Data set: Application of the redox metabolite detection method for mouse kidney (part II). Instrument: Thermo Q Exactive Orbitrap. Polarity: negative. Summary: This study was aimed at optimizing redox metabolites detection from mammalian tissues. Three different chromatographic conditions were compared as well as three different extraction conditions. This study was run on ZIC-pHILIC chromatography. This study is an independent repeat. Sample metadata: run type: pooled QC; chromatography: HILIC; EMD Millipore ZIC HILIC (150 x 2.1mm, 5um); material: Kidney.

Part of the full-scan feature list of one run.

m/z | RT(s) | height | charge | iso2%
401.058 | 374 | 5.6e4 | - | -
865.182 | 374 | 5.1e4 | - | -
166.023 | 374 | 4.8e4 | - | -
504.039 | 375 | 1.8e5 | 1 | -
305.045 | 375 | 1.6e5 | - | -
102.020 | 375 | 1.6e5 | - | -
251.516 | 375 | 7.9e4 | - | -
225.065 | 375 | 6.3e4 | - | -
191.039 | 375 | 5.4e4 | - | -
172.025 | 377 | 4.6e5 | 1 | -
154.999 | 377 | 3.2e5 | - | -
146.046 | 377 | 2.5e5 | - | -
186.017 | 377 | 1.7e5 | - | -
169.014 | 377 | 1.2e5 | - | -
338.073 | 377 | 1.0e5 | - | -
200.020 | 377 | 7.8e4 | - | -
249.055 | 377 | 7.0e4 | - | -
142.015 | 377 | 7.0e4 | - | -
148.986 | 377 | 4.9e4 | - | -
478.990 | 377 | 4.6e4 | - | -
229.959 | 378 | 7.8e4 | - | -
119.035 | 378 | 4.9e5 | 1 | -
479.044 | 378 | 1.8e5 | 1 | -
239.018 | 378 | 7.6e4 | - | -
208.986 | 378 | 6.2e4 | - | -
189.041 | 379 | 2.6e5 | - | -
359.002 | 379 | 1.2e5 | 1 | -
137.036 | 379 | 9.0e4 | - | -
113.061 | 379 | 5.4e4 | - | -
237.008 | 379 | 5.2e4 | - | -
337.045 | 382 | 4.9e5 | 1 | -
161.009 | 382 | 2.0e5 | - | -
353.037 | 382 | 6.7e4 | - | -
292.192 | 382 | 4.6e4 | - | -
377.050 | 385 | 3.6e5 | - | -
154.051 | 387 | 8.7e4 | - | -
143.035 | 387 | 4.9e4 | - | -
246.997 | 388 | 4.6e4 | - | -
207.004 | 390 | 1.6e5 | - | -
155.046 | 390 | 1.4e5 | - | -
421.183 | 390 | 1.1e5 | - | -
378.053 | 390 | 5.5e4 | - | -
75.009 | 391 | 4.8e5 | - | -
136.040 | 391 | 2.0e5 | - | -
199.098 | 391 | 8.3e4 | - | -
99.045 | 391 | 7.1e4 | - | -
417.572 | 391 | 6.6e4 | - | -
221.067 | 391 | 6.3e4 | - | -
125.900 | 391 | 5.1e4 | - | -
156.943 | 393 | 9.3e4 | - | -
176.020 | 393 | 5.2e4 | - | -
127.040 | 393 | 4.6e4 | - | -
242.078 | 396 | 1.2e5 | - | -
191.011 | 396 | 6.7e4 | - | -
149.097 | 396 | 5.3e4 | - | -
172.971 | 396 | 5.3e4 | - | -
77.970 | 396 | 4.6e4 | - | -
217.108 | 397 | 1.4e5 | - | -
189.088 | 397 | 1.2e5 | - | -
372.971 | 397 | 9.7e4 | - | -
283.079 | 397 | 8.7e4 | - | -
275.997 | 397 | 8.0e4 | - | -
152.981 | 397 | 7.2e4 | - | -
191.029 | 397 | 7.2e4 | - | -
220.936 | 397 | 6.3e4 | - | -
318.966 | 397 | 6.0e4 | - | -
391.033 | 397 | 4.9e4 | - | -
96.978 | 399 | 3.0e5 | - | -
316.152 | 399 | 8.7e4 | 1 | -
169.087 | 399 | 6.3e4 | - | -
241.145 | 399 | 5.9e4 | - | -
405.985 | 399 | 5.7e4 | - | -
294.994 | 400 | 4.4e5 | - | -
293.997 | 400 | 1.3e5 | - | -
293.114 | 400 | 1.3e5 | - | -
322.003 | 400 | 7.6e4 | - | -
113.061 | 400 | 5.3e4 | - | -
222.098 | 400 | 5.2e4 | - | -
161.046 | 400 | 4.9e4 | - | -
166.054 | 402 | 5.2e5 | - | -
259.130 | 402 | 3.5e5 | 1 | -
145.124 | 402 | 5.1e4 | - | -
333.019 | 403 | 2.4e5 | 1 | -
213.001 | 405 | 2.1e5 | - | -
149.046 | 405 | 7.2e4 | - | -
180.034 | 405 | 5.7e4 | - | -
334.897 | 405 | 4.7e4 | - | -
242.028 | 406 | 1.0e5 | 1 | -
243.062 | 406 | 4.6e5 | 1 | -
115.004 | 406 | 2.4e5 | - | -
325.042 | 406 | 1.7e5 | - | -
152.023 | 406 | 1.6e5 | - | -
187.098 | 406 | 1.6e5 | - | -
343.054 | 406 | 1.3e5 | 1 | -
94.977 | 406 | 5.3e4 | - | -
155.071 | 406 | 4.5e4 | - | -
364.982 | 408 | 8.5e4 | - | -
252.994 | 408 | 7.0e4 | - | -
108.020 | 408 | 6.8e4 | - | -
289.029 | 408 | 5.3e4 | - | -
172.970 | 408 | 5.0e4 | - | -
223.028 | 408 | 5.0e4 | - | -
227.072 | 408 | 4.9e4 | - | -
214.022 | 409 | 1.3e5 | - | -
127.040 | 409 | 5.1e4 | - | -
304.068 | 409 | 5.0e4 | - | -
354.063 | 409 | 4.5e4 | - | -
303.060 | 411 | 7.1e4 | - | -
146.082 | 411 | 6.3e4 | - | -
327.012 | 411 | 6.3e4 | - | -
171.103 | 412 | 1.8e5 | 1 | -
249.055 | 412 | 7.4e4 | - | -
162.960 | 412 | 6.5e4 | - | -
153.030 | 412 | 6.3e4 | - | -
127.077 | 412 | 5.1e4 | - | -
228.975 | 412 | 4.6e4 | - | -
94.993 | 414 | 8.7e4 | - | -
214.970 | 414 | 7.1e4 | - | -
305.029 | 414 | 6.3e4 | - | -
280.942 | 414 | 4.6e4 | - | -
166.957 | 414 | 4.5e4 | - | -
174.978 | 415 | 1.9e5 | - | -
192.034 | 415 | 9.6e4 | - | -
173.057 | 415 | 9.5e4 | - | -
237.008 | 415 | 4.5e4 | - | -
204.913 | 417 | 1.5e5 | - | -
345.023 | 418 | 2.4e5 | - | -
143.046 | 418 | 9.7e4 | - | -
125.900 | 418 | 5.8e4 | - | -
479.044 | 418 | 5.7e4 | - | -
133.014 | 418 | 5.5e4 | - | -
233.078 | 420 | 1.5e5 | - | -
224.011 | 420 | 6.9e4 | - | -
132.067 | 420 | 5.0e4 | - | -
168.078 | 421 | 1.7e5 | - | -
175.072 | 421 | 1.0e5 | - | -
122.086 | 421 | 9.5e4 | - | -
184.968 | 421 | 7.2e4 | - | -
320.896 | 421 | 7.1e4 | - | -
287.993 | 421 | 5.6e4 | - | -
105.019 | 423 | 3.3e5 | - | -
298.914 | 423 | 9.4e4 | - | -
128.072 | 423 | 5.0e4 | - | -
317.975 | 424 | 9.0e4 | - | -
348.963 | 424 | 4.1e5 | - | -
96.977 | 424 | 2.8e5 | - | -
204.034 | 424 | 1.6e5 | - | -
285.998 | 424 | 1.3e5 | - | -
222.915 | 424 | 8.0e4 | - | -
122.025 | 424 | 6.8e4 | - | -
302.161 | 424 | 6.6e4 | - | -
296.074 | 424 | 5.5e4 | - | -
194.906 | 424 | 5.0e4 | - | -
504.039 | 424 | 5.0e4 | - | -
188.939 | 426 | 2.6e5 | - | -
185.969 | 426 | 1.1e5 | - | -
206.950 | 426 | 1.0e5 | - | -
310.878 | 426 | 6.2e4 | - | -
294.904 | 426 | 5.6e4 | - | -
138.968 | 426 | 4.5e4 | - | -
122.968 | 427 | 3.2e5 | - | -
223.005 | 427 | 2.9e5 | - | -
254.034 | 427 | 9.8e4 | - | -
490.982 | 427 | 7.5e4 | - | -
152.035 | 427 | 7.3e4 | - | -
349.966 | 427 | 6.6e4 | - | -
124.040 | 427 | 5.9e4 | - | -
344.986 | 427 | 5.1e4 | - | -
99.045 | 427 | 4.8e4 | - | -
194.940 | 427 | 4.7e4 | - | -
256.020 | 427 | 4.5e4 | - | -
110.025 | 427 | 4.5e4 | - | -
154.051 | 429 | 2.1e5 | - | -
140.978 | 429 | 1.6e5 | - | -
248.023 | 429 | 1.3e5 | - | -
350.959 | 429 | 7.0e4 | - | -
186.023 | 430 | 2.9e5 | 1 | -
156.013 | 430 | 2.0e5 | - | -
283.088 | 430 | 7.9e4 | - | -
458.903 | 430 | 7.7e4 | - | -
94.977 | 430 | 5.9e4 | - | -
349.151 | 430 | 5.7e4 | - | -
142.033 | 432 | 1.2e5 | - | -
223.507 | 432 | 6.1e4 | - | -
174.072 | 432 | 5.6e4 | - | -
437.087 | 432 | 5.3e4 | - | -
116.080 | 432 | 4.8e4 | - | -
262.065 | 432 | 4.6e4 | - | -
242.080 | 433 | 1.3e5 | - | -
469.000 | 433 | 1.8e5 | - | -
235.954 | 433 | 9.8e4 | - | -
394.057 | 433 | 9.7e4 | - | -
174.955 | 433 | 7.7e4 | - | -
177.041 | 433 | 5.4e4 | - | -
168.030 | 433 | 5.3e4 | - | -
828.117 | 433 | 5.2e4 | - | -
140.035 | 433 | 5.1e4 | - | -
262.907 | 433 | 4.7e4 | - | -
342.061 | 435 | 1.5e5 | - | -
806.137 | 435 | 1.1e5 | 1 | -
